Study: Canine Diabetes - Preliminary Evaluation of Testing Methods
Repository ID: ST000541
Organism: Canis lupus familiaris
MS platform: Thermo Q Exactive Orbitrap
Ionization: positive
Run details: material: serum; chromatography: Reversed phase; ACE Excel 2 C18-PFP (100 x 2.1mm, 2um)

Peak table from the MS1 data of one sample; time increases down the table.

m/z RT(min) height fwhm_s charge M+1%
83.517 9.24 2.5e5 2 - -
143.031 9.24 1.8e5 2 - -
152.036 9.24 2.0e5 2 - -
90.507 9.24 2.6e5 3 - -
79.018 9.26 2.6e5 8 - -
73.532 9.26 1.7e5 3 - -
89.507 9.27 1.3e6 1 - -
82.022 9.27 6.3e5 3 - -
102.006 9.27 2.9e5 2 - -
70.012 9.28 9.0e5 18 - -
148.075 9.28 4.7e5 2 1 11
279.120 9.29 3.1e5 3 1 18
83.517 9.29 2.4e5 3 - -
102.006 9.30 2.8e5 1 - -
193.973 9.31 1.7e5 88 - -
183.078 9.31 1.0e6 2 1 7
79.018 9.33 2.4e5 1 - -
102.008 9.33 2.2e5 1 - -
208.154 9.34 8.6e5 3 1 14
82.537 9.34 3.7e5 4 - -
102.061 9.34 3.0e5 22 - -
73.065 9.34 1.9e5 4 - -
83.517 9.35 2.2e5 1 - -
101.060 9.35 1.2e6 4 - -
220.100 9.35 7.7e5 2 1 9
131.106 9.35 5.4e5 3 1 8
156.067 9.35 3.1e5 3 - -
236.185 9.35 2.3e5 3 - -
159.065 9.35 2.2e5 2 - -
170.554 9.35 2.1e5 2 2 18
170.046 9.35 3.8e5 2 - -
220.136 9.35 3.5e5 2 1 12
149.533 9.35 2.2e5 2 - -
83.517 9.37 2.2e5 3 - -
82.022 9.37 6.1e5 3 - -
95.044 9.38 2.7e5 4 - -
79.018 9.38 2.3e5 3 - -
251.125 9.39 1.8e5 2 1 16
251.161 9.40 2.5e5 2 1 16
82.022 9.40 6.0e5 3 - -
102.007 9.40 3.1e5 6 - -
82.537 9.40 3.6e5 2 - -
88.076 9.40 2.7e5 7 - -
79.018 9.40 2.3e5 1 - -
83.517 9.41 2.1e5 1 - -
79.018 9.42 2.7e5 11 - -
95.044 9.42 2.5e5 2 - -
516.298 9.43 3.6e5 2 1 28
267.120 9.43 2.5e5 2 1 15
83.517 9.43 1.9e5 1 - -
321.021 9.43 1.7e5 5 1 17
216.159 9.45 4.0e5 2 1 12
90.507 9.45 3.0e5 8 - -
198.148 9.45 2.3e5 2 1 11
82.022 9.45 5.7e5 1 - -
83.517 9.45 2.4e5 3 - -
384.294 9.46 1.7e5 5 1 26
345.226 9.46 3.9e5 2 1 18
212.603 9.47 1.9e5 4 - -
89.507 9.48 1.4e6 3 - -
90.507 9.48 3.0e5 3 - -
239.125 9.48 2.8e5 4 - -
367.208 9.49 1.8e5 5 1 22
327.215 9.49 2.8e5 3 1 22
83.517 9.50 2.2e5 2 - -
264.640 9.51 2.5e5 2 2 35
95.044 9.53 2.7e5 4 - -
102.006 9.53 3.0e5 3 - -
83.517 9.53 2.6e5 2 - -
82.537 9.54 3.5e5 10 - -
90.507 9.54 2.8e5 3 - -
218.211 9.54 3.5e5 2 1 15
84.064 9.54 2.9e5 8 - -
220.169 9.55 1.7e5 2 1 17
273.138 9.56 1.0e6 3 1 21
82.022 9.56 6.4e5 7 - -
92.522 9.58 4.2e5 41 - -
161.059 9.58 2.2e5 2 2 20
201.112 9.58 2.1e5 2 - -
214.086 9.58 7.0e5 2 1 21
183.101 9.58 1.8e5 3 - -
102.007 9.59 3.2e5 6 - -
79.018 9.59 2.3e5 6 - -
88.076 9.61 2.8e5 9 - -
82.022 9.61 5.8e5 1 - -
82.537 9.63 3.3e5 2 - -
95.044 9.63 2.7e5 5 - -
345.226 9.63 2.2e5 2 1 22
106.029 9.64 1.9e5 132 - -
82.022 9.65 6.2e5 4 - -
83.517 9.65 2.3e5 6 - -
99.014 9.66 2.5e5 32 - -
83.517 9.66 2.0e5 1 - -
147.062 9.67 3.0e5 14 - -
102.007 9.67 3.0e5 3 - -
295.151 9.69 2.9e5 3 1 19
79.018 9.70 2.0e5 3 - -
82.022 9.70 6.0e5 6 - -
90.507 9.70 3.3e5 1 - -
255.156 9.70 2.8e5 3 1 15
